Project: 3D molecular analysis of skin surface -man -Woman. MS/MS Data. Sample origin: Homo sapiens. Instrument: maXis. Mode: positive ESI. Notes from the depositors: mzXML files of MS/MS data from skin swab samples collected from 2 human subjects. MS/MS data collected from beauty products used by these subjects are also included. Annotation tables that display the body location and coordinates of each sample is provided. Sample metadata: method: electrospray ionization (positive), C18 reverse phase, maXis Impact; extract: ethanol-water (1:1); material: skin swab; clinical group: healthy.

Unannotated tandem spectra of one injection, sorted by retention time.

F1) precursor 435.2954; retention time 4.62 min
140.1266 355
215.1468 381
223.0854 449
255.2311 406
261.1307 381
283.2687 432
289.2079 406
291.1674 381
309.1596 355
317.1820 406
339.0859 423
341.1523 508
345.2445 500
360.1182 398
375.1359 373
375.2092 381
390.1459 390
399.2431 339
411.7538 500
415.2439 491
433.2226 449
433.2549 999

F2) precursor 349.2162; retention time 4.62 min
177.0570 646
183.1137 768
209.1555 538
214.9571 692
218.1550 553
240.2324 707
243.1002 800
248.2375 646
274.9703 722
281.1759 615
287.9435 692
288.1969 584
289.1808 430
293.1777 692
295.7047 999
312.2254 692
315.2109 768
322.8531 369
329.1807 615
330.2597 523
347.1824 722
347.2552 461

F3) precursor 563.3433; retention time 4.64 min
107.0490 411
147.0511 514
163.0437 353
219.1200 411
237.1331 419
243.1528 382
247.2037 353
265.1593 793
295.6942 353
323.8584 367
331.2056 367
346.1989 433
363.1265 353
395.1735 360
415.2418 353
450.2470 360
466.2713 463
494.5685 360
511.6596 404
517.1843 367
561.2964 521
561.3416 999

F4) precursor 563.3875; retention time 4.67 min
166.0945 630
195.1432 862
199.1136 684
221.1338 766
243.1498 616
264.8452 808
289.0894 616
289.1570 862
303.0698 657
309.1735 616
323.0890 698
338.1154 616
353.9100 753
381.1689 999
462.6859 712
473.1897 794
473.2850 712
520.3301 657
542.9598 766
545.3227 616
561.3254 917
561.7801 616

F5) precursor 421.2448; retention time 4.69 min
94.0471 575
166.0816 725
184.1086 649
197.9862 512
228.1248 575
230.1884 512
233.1051 575
268.9899 487
279.0673 512
283.1178 662
287.1637 487
291.1671 600
320.0056 487
325.1310 550
327.3092 475
369.0932 537
371.6554 537
378.9263 700
402.1069 624
406.9982 512
419.2383 612
419.2740 999

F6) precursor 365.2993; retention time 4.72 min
115.9787 593
149.1290 655
185.1199 687
187.0746 765
187.1345 874
195.0792 968
234.1577 749
266.1519 640
284.9626 624
285.2149 687
298.0190 624
303.0386 671
305.1684 796
307.1856 640
307.2740 624
317.2208 999
320.8750 890
332.6813 687
333.1425 921
350.2505 655
363.1773 796
363.3769 905

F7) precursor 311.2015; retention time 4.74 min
109.8928 97
132.9879 597
176.2108 999
181.1613 486
207.0284 305
209.1528 680
243.1811 361
250.0596 694
250.0974 680
250.1572 430
250.8060 555
251.0424 555
259.1825 750
259.2370 305
265.0301 472
268.9908 388
275.1950 291
293.2067 764
309.1672 458
309.1983 597

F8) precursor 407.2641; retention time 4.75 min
226.2624 757
241.1372 863
245.1339 606
247.0789 666
251.1275 666
277.1462 833
287.1474 545
327.0362 606
343.1292 530
352.1231 606
364.2884 621
368.3257 576
369.2544 545
371.1613 621
378.7333 515
381.2043 606
388.1205 999
391.2476 742
404.2694 621
405.1511 757
405.2271 681
405.2834 560

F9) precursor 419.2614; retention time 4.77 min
111.0852 423
117.0659 432
125.0970 999
229.1484 451
233.1057 490
233.1695 403
241.1528 557
263.0867 519
283.1619 470
325.1213 403
336.0844 557
347.1370 403
350.7877 451
361.2373 528
374.1618 461
375.2135 423
383.2432 423
399.2494 547
401.2263 432
402.2235 432
416.2084 730
417.1915 644

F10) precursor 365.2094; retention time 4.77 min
108.0605 388
127.1127 485
133.1120 562
167.0708 349
178.1260 398
233.0783 388
245.1122 427
256.2641 369
280.1094 679
281.0261 427
300.9710 359
305.0240 378
324.2495 369
327.2019 437
329.2498 437
341.2262 485
345.1340 378
345.2641 553
362.3251 718
363.1707 650
363.2491 640
363.3205 999

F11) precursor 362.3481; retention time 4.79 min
131.0695 686
203.1696 582
218.2053 477
219.1087 701
253.1152 835
257.2703 701
270.1443 776
286.2815 552
290.3601 746
300.2981 776
303.2020 716
307.2280 776
321.9423 612
327.6952 701
333.0777 716
333.1249 567
334.1609 537
339.9187 761
341.2041 835
342.2010 567
355.1696 999
360.1942 537

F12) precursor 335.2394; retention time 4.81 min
126.8681 532
137.0623 584
186.0201 571
216.9721 727
230.9894 506
241.0104 727
263.0573 493
268.1460 610
273.1945 493
277.1460 558
277.1858 558
278.0545 480
287.2113 584
289.1707 519
291.8911 467
295.1882 519
301.0777 493
304.1276 662
315.2075 480
333.1736 506
333.2036 571
333.2169 999

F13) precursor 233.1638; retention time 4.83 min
162.1075 825
174.0275 698
177.0941 444
193.9941 999
194.0467 127
199.1530 492
202.0675 714
203.1127 587
206.0616 159

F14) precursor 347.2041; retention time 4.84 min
113.9857 197
121.1005 605
137.0670 379
139.0897 666
151.0992 939
169.0132 454
171.0970 484
185.1147 726
185.1445 379
189.0752 772
216.1755 681
254.0752 560
266.0255 620
270.1179 741
296.1361 787
300.0461 999
307.2591 394
336.4161 515
338.2730 681
344.2986 636
345.1688 545
345.3148 681

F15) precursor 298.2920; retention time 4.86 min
76.0606 192
106.0653 253
135.1008 319
141.0683 214
155.9718 170
193.1498 222
198.0454 201
235.0055 183
235.1672 161
238.2473 205
240.1279 157
240.2327 192
245.2307 209
248.8685 227
250.2513 179
257.1362 209
278.2175 175
279.1876 218
279.2475 240
280.2648 999
281.2651 192
296.2220 231

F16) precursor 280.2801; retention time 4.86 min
93.0541 407
94.9372 305
105.9710 148
107.1152 259
113.0867 425
116.0646 388
121.0985 444
158.9836 361
162.9195 287
173.0159 333
189.0341 388
197.0636 240
206.8711 268
218.9615 342
221.0365 287
223.1303 379
234.1338 250
245.1185 342
248.2347 425
250.2497 379
278.1876 999
278.2440 361

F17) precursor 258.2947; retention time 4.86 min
96.0300 982
141.1227 500
150.0420 878
167.9775 723
174.9426 500
199.0156 86
211.1348 999
223.1719 654
226.1248 999
241.0910 706

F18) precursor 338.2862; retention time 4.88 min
79.0645 442
116.9647 704
151.1116 655
155.1031 786
181.0516 442
184.1738 688
192.0423 671
195.0629 655
207.0199 737
221.1489 868
231.0441 999
236.1325 655
239.1635 720
247.0446 704
277.0568 737
277.2225 737
284.0668 655
293.1814 786
310.1965 802
310.6980 884
321.3105 884
330.3990 720

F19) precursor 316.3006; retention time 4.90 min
94.0665 118
102.0942 110
106.0652 125
107.9467 176
143.0916 142
150.8303 166
151.0430 128
197.1907 155
214.2080 120
227.0593 115
248.2345 125
250.2523 358
251.2189 120
251.2536 123
253.0897 115
260.2389 118
263.2455 118
271.1296 155
278.0347 142
280.2639 999
281.2647 139
283.0948 142

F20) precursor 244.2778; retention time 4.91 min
106.0611 865
129.1739 922
157.9663 653
202.1015 788
202.9965 826
204.0014 865
207.1396 903
211.1346 615
224.9471 999

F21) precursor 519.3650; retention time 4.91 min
133.1027 539
161.0653 644
169.0857 526
177.9931 526
205.0345 500
261.1694 684
263.0251 565
302.0731 552
318.2925 644
363.0739 565
439.2795 565
449.3047 513
457.4531 605
461.9760 565
475.1619 999
483.2736 565
483.3019 526
501.2607 605
501.3191 513
503.3230 552
516.2621 552
516.3727 723

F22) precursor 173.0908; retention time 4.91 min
115.0377 648
130.0096 561
132.0006 999
153.9551 876
159.8830 666
167.1710 841

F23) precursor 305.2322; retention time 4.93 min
113.0549 609
159.0813 914
166.1049 694
209.0491 711
211.2069 728
212.9981 559
217.1423 288
220.0109 677
246.9694 440
263.1220 525
265.1531 745
267.7910 203
272.2449 999
272.8757 846
273.1617 762
279.1176 660
285.0603 745
286.2745 745
287.1709 796
298.6758 796
303.0354 846
303.1433 677

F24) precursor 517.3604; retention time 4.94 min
141.0871 742
227.1583 711
255.0882 666
272.2547 711
287.1473 757
290.1802 681
292.9428 726
317.1148 726
328.2284 803
363.2028 757
369.2314 878
439.0793 651
440.2393 651
456.2366 681
457.0021 726
459.3492 666
465.1081 651
480.2945 636
494.6931 666
512.9846 666
514.3626 726
515.2543 999

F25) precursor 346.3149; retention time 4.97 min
95.0886 485
136.9298 661
191.1418 646
192.0453 734
199.1450 867
207.9317 764
223.0889 543
223.2048 500
227.1964 999
228.2059 940
240.0695 602
247.9716 529
257.2450 485
282.2822 338
285.2927 646
286.2245 382
293.2022 602
301.9941 500
328.2145 382
330.2475 676
343.1519 500
344.3062 676

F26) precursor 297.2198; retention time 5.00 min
109.0704 386
149.1400 447
151.0750 412
153.1317 359
163.1407 307
195.1770 464
204.9892 131
206.0876 570
208.0406 342
208.0869 368
233.1878 298
257.2467 999
258.2545 359
269.1347 438
270.1412 456
275.1226 307
277.1777 359
279.2309 315
295.1921 333

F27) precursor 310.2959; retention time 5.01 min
99.1202 799
102.8477 799
137.0928 599
147.0780 999
153.0603 538
155.1106 861
162.0976 784
191.1472 722
204.1382 646
248.1439 676
249.1229 538
251.1640 676
273.1851 615
274.0278 553
279.1179 599
291.1543 738
293.1748 553
293.2112 722
295.1955 646
299.1476 722
299.1751 507
308.1427 599

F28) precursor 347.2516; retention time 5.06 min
125.0658 870
175.1136 463
181.0542 629
187.0449 814
187.1320 999
191.1470 758
204.0640 333
209.0808 518
220.9565 481
257.2446 796
267.1304 500
268.7787 999
277.1661 259
286.1736 944
309.0549 777
330.2470 851
330.3049 685
331.3039 685
345.1449 758
345.2079 685

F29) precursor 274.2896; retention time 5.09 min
95.0864 189
98.9874 193
146.8414 193
149.1291 207
156.9499 264
160.9845 207
169.1038 217
181.1264 203
214.9659 207
219.1409 193
221.1251 184
229.9923 189
232.2161 198
238.2533 231
247.1226 198
255.1963 198
256.0904 189
256.2617 999
257.1807 259
258.1071 250
258.2829 221
272.2598 193

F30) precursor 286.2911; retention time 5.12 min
107.0883 280
125.0924 280
143.0512 201
143.0821 259
144.1028 295
151.0087 259
174.9819 309
191.0369 410
224.9232 266
225.1531 251
238.2502 57
242.8739 395
243.1252 280
251.2032 208
257.1360 388
268.2596 999
269.2617 345
269.2878 345
270.8642 72
284.3216 79

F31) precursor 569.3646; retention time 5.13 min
122.0705 558
137.0577 999
191.1029 571
195.0516 571
195.0961 571
227.1403 662
228.2724 649
245.1463 558
282.3151 740
397.1902 649
414.2176 597
464.9021 688
471.0972 571
505.3463 584
526.5176 571
535.0919 597
549.2992 571
553.3130 791
553.3551 558
566.3795 571
567.3053 856
567.3511 921

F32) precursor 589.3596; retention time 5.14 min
125.0991 244
153.0946 253
227.1325 253
245.1386 234
276.1201 234
280.0959 244
291.1641 229
319.2056 249
328.0845 229
335.7377 263
383.2074 363
387.1096 253
398.1585 234
401.2191 999
402.2239 339
415.2374 320
499.0136 239
553.2957 884
571.3161 311
572.3293 301
587.3101 311
587.3589 282

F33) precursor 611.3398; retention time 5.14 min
119.0486 699
145.1055 833
151.1139 816
157.0871 833
161.0982 983
197.1948 683
226.8464 766
252.1408 816
326.1298 866
423.1878 733
425.2167 882
465.2411 849
471.8707 866
494.3169 766
520.2081 899
526.1027 699
536.7874 716
608.3331 699
609.3287 949
609.3462 750
609.3572 750
609.3676 999

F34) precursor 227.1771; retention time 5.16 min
92.0508 999
109.0994 799
111.1208 522
116.1439 645
130.0144 738
131.0831 753
132.9053 676
192.1856 384
207.1401 292
208.8967 292
209.1556 353
212.2436 768
223.7429 722
225.0994 507

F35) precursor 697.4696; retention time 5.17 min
111.0852 592
226.1637 644
228.1283 565
268.1691 592
313.2147 644
325.1460 565
369.1819 592
441.2465 670
449.2966 802
453.2959 565
455.3022 592
533.8363 657
563.1072 618
623.3466 618
632.2471 565
639.9112 592
661.3113 552
679.4378 618
695.3398 999
695.3744 920
695.4213 736
695.9444 631

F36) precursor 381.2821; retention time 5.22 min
178.9794 377
192.1855 606
195.1349 803
223.1300 721
249.1570 491
272.0642 557
275.1750 557
276.0538 639
277.1791 524
281.0725 557
285.0938 573
298.9956 655
302.1353 999
305.1174 753
307.1509 721
329.3433 295
335.2199 589
344.2505 753
345.2482 426
346.2769 557
379.2012 917
379.2477 687

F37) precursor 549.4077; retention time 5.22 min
154.9543 343
186.0880 287
211.1056 275
227.1642 331
247.1351 318
298.1978 362
311.1924 287
341.2662 362
349.1864 350
391.2040 281
406.1960 312
414.9097 300
434.2676 293
487.1529 293
510.0093 306
516.2258 281
526.5236 387
529.3137 518
546.3737 325
547.2900 468
547.3560 999
547.7468 318

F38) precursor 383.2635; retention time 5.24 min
170.1613 173
171.0321 219
183.0764 206
199.1559 153
203.1724 186
211.8061 120
230.2099 215
242.0002 128
249.1541 145
305.1316 145
323.1906 157
324.2243 128
325.2105 161
339.1009 132
342.6797 190
344.1733 124
357.2051 211
361.1578 149
365.2348 202
367.2474 182
381.2581 999
381.3248 178

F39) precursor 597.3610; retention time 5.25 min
113.9794 777
120.0146 745
135.0059 729
146.0972 793
199.1391 602
207.1172 745
212.1045 650
291.1914 602
336.2594 761
378.1913 761
395.1939 697
397.2181 697
401.2381 888
405.1302 697
426.2680 777
446.2224 682
546.3602 729
571.3207 666
595.1819 967
595.2791 634
595.3532 999
595.3986 761

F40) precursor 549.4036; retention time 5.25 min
115.9553 313
233.2757 313
233.9206 388
265.1856 358
276.9342 455
283.1484 365
292.9599 328
326.2341 328
333.2010 321
376.0040 291
447.2276 373
451.0107 336
457.2125 432
464.2589 306
490.3209 321
503.5406 336
517.2938 313
525.4777 313
529.3075 321
547.2998 537
547.3560 999
547.4166 380

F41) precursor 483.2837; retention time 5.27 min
125.0934 549
145.0983 487
150.1053 475
161.1285 450
199.1587 500
228.1191 674
235.1365 562
269.1018 562
277.1826 475
279.1808 500
301.9244 512
312.1869 587
338.2036 624
349.1791 450
362.0016 674
382.1763 687
403.2536 712
429.3097 450
439.7259 674
461.1680 475
480.2597 450
481.2393 999

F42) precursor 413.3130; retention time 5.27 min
119.0920 408
158.0188 540
175.1533 520
182.1349 500
223.1272 479
275.1289 387
319.2305 398
329.8782 459
356.1339 418
357.2577 601
360.9799 510
363.0929 632
374.7123 571
377.2475 408
394.2686 479
396.1320 479
396.2627 662
397.7774 489
403.1617 550
404.6696 500
411.2388 826
411.3470 999

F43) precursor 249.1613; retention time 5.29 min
112.1258 677
123.0399 500
134.0020 81
157.0847 790
183.0251 773
205.0660 999
214.0887 661
215.1528 532
227.0834 773
231.1348 709

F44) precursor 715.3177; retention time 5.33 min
95.0070 283
125.0948 263
137.0618 263
138.0633 278
145.0273 999
146.0311 288
151.0761 433
177.0549 958
178.0606 350
213.1551 314
289.1609 345
300.2878 263
311.0876 283
327.1580 484
473.3074 278
485.2885 258
521.2212 293
529.4451 299
561.2341 263
581.3298 273
649.3077 258
713.3909 340

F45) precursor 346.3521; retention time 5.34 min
128.1130 709
135.0290 709
167.1041 763
185.0470 872
190.1138 563
201.1096 581
208.7528 836
216.1141 999
250.0752 654
258.0591 799
258.0846 563
284.2986 745
285.1845 799
289.0963 763
297.1747 799
306.0916 890
329.1664 926
330.2179 599
339.8450 709
343.9627 509
344.2248 745
344.2506 654

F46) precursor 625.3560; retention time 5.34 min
97.1114 473
125.0991 999
133.1003 494
135.0775 483
169.1296 494
173.1387 569
189.1190 441
210.1554 451
210.9669 419
249.1917 451
265.1625 527
345.2557 441
369.2733 408
377.2590 473
448.1453 441
455.2848 537
473.1381 666
539.3723 419
589.4230 494
591.2845 473
611.3465 483
623.3535 655

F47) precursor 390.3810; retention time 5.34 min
113.1353 752
144.0311 999
153.0995 465
175.1082 534
217.0367 452
237.1211 671
240.9610 493
258.2733 548
259.0959 575
262.8315 452
277.8356 561
284.2971 985
293.9450 588
307.7512 643
323.1178 616
331.1844 506
333.1645 575
343.6970 629
372.3467 602
382.1995 643
388.2576 657
388.3038 520

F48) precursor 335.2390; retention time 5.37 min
125.0967 872
127.8495 603
145.1029 761
185.0522 619
186.0933 777
195.0987 666
209.0403 666
211.0567 666
213.0210 571
213.1373 857
214.9132 540
223.1120 999
227.1100 777
267.1137 666
278.1871 682
295.1914 587
302.9762 682
304.6794 904
311.1536 872
315.1224 745
318.2034 571
333.1969 666

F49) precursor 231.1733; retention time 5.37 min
121.0610 89
128.9906 278
139.0767 633
140.0747 411
157.0919 278
157.1250 633
164.0869 500
171.1360 444
185.1141 999
197.9218 122
203.1254 855
229.0907 278
229.2142 477
229.2805 300

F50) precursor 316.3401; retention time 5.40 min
77.0565 238
119.0920 369
139.1132 287
145.0527 360
149.0659 295
152.9542 295
197.9560 279
207.8107 287
223.1954 270
245.0684 205
247.0256 139
255.1708 311
259.1535 377
265.2600 229
270.0263 303
277.2024 205
279.2274 205
281.2082 369
283.2855 197
296.2285 115
298.3113 336
300.2875 999

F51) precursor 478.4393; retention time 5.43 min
135.0104 685
135.1191 785
136.8387 871
145.0191 728
178.9688 585
191.1936 614
198.1068 814
217.1187 599
224.1091 671
237.0843 656
276.0703 571
284.2913 614
328.3184 714
332.6525 585
340.2230 557
373.2843 614
415.2057 628
424.1584 999
443.3135 814
458.2280 656
460.3348 614
473.2289 757

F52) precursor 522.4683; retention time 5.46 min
182.1160 584
187.1509 701
209.1497 545
222.0818 545
279.1938 999
303.9713 688
322.2240 506
324.2455 558
330.0478 519
337.1647 675
395.2568 584
405.2339 506
412.2183 532
421.1185 571
434.1970 532
442.3586 649
457.2613 532
462.2880 584
471.3172 519
489.3470 636
498.4933 856
519.3452 532

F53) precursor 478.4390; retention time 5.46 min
157.1044 566
193.1551 555
200.9120 466
201.0446 477
222.9338 522
235.1669 522
269.0591 500
283.1883 511
289.1875 522
299.3053 599
316.3107 500
327.2914 455
331.1840 599
355.4279 489
366.6583 544
399.2987 622
435.7161 489
448.6719 589
457.2259 999
460.3731 533
461.8303 444
463.3412 455

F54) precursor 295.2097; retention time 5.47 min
121.1049 381
127.8833 484
131.0033 474
134.0709 340
143.0011 433
145.0478 381
160.1343 433
177.1285 381
201.0080 474
235.0997 402
236.0497 433
239.1602 288
248.0023 515
250.1317 299
251.2440 474
259.1662 381
259.2044 453
261.2143 412
277.2122 556
286.1767 659
292.8608 319
293.2424 999

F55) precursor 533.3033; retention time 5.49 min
137.0623 414
147.0827 314
161.0915 392
185.1012 342
211.1548 328
228.9976 342
275.1255 457
278.2903 335
290.8484 414
315.1581 314
321.1724 328
327.1800 328
331.1806 350
355.6871 314
376.2315 314
437.2339 307
472.3420 321
476.0125 357
530.2602 335
531.3029 435
531.3607 999
533.2983 500

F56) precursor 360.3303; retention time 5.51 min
151.1066 645
198.9537 676
216.1230 538
217.1570 645
227.1403 384
238.1182 814
241.0815 446
255.2277 630
282.0611 999
302.0732 830
309.6744 692
313.1367 692
323.2289 615
327.2629 876
334.2298 553
341.7666 492
342.2008 507
342.3003 784
343.2324 415
343.2582 553
343.3025 538
358.3456 845

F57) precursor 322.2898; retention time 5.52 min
101.0573 738
128.0567 200
151.1531 507
160.1524 584
161.1386 830
172.0877 707
183.0708 830
191.1442 615
200.9658 676
217.0778 507
226.9604 738
239.9180 307
246.1070 999
293.1506 907
305.1315 446
305.2428 154
320.1913 446

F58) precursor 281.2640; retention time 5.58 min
95.0942 894
109.1035 465
118.0778 383
121.1071 592
125.1347 430
131.0717 418
133.9006 558
138.0122 523
165.0371 488
177.1684 430
179.0834 546
195.1156 558
220.0492 500
227.1343 534
233.0751 534
233.1936 407
242.8894 360
243.2369 372
245.2086 407
263.1220 453
265.1823 999
279.1925 929

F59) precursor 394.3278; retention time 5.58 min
79.1016 737
85.0686 622
123.0112 672
131.0011 851
166.0921 655
209.1067 704
213.1636 737
236.9067 720
273.1716 704
277.1461 720
281.7536 737
283.2053 655
303.1569 720
315.1334 819
321.9885 999
329.1520 819
337.1069 754
347.7303 819
348.3020 672
355.1469 803
392.2086 754
392.2756 737

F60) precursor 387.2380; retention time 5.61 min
85.0631 266
107.0532 335
121.0589 285
136.9238 303
177.1789 316
191.0588 247
191.1031 417
217.2038 335
237.1466 999
247.8489 285
255.0945 297
257.1646 424
278.3433 285
293.1573 253
306.1055 266
323.1161 285
323.2287 291
330.1781 285
357.6827 379
367.3243 266
370.2644 335
385.1464 297

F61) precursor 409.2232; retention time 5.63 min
109.0910 695
122.0924 681
162.9980 594
176.0416 825
188.1104 622
211.0939 622
227.1041 854
228.0498 608
241.1369 507
266.1844 550
268.3349 738
273.2733 608
283.1246 565
313.2142 565
322.6706 579
325.2065 492
365.1621 651
391.6842 565
393.2454 651
402.1949 536
407.1550 999
407.2661 695

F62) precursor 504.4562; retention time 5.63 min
129.1444 706
131.0852 723
145.0622 792
221.0776 999
227.1281 792
241.1524 672
243.1343 758
255.1484 758
266.2851 896
288.2035 792
317.0826 672
320.1553 775
325.1993 706
349.0933 861
377.1312 792
485.1737 672
486.3711 844
487.1878 861
488.3437 706
489.2633 655
502.2458 655
502.3306 827

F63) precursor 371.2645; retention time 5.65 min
123.0839 856
171.0996 571
173.0994 731
192.1055 500
205.2083 999
207.0970 714
222.1056 874
227.1252 892
234.1609 714
240.2139 839
255.2406 731
268.2632 660
287.1573 589
311.1152 696
329.1699 731
339.3058 553
352.2536 874
353.1393 571
359.1935 642
361.2369 910
369.1624 553
369.3038 767
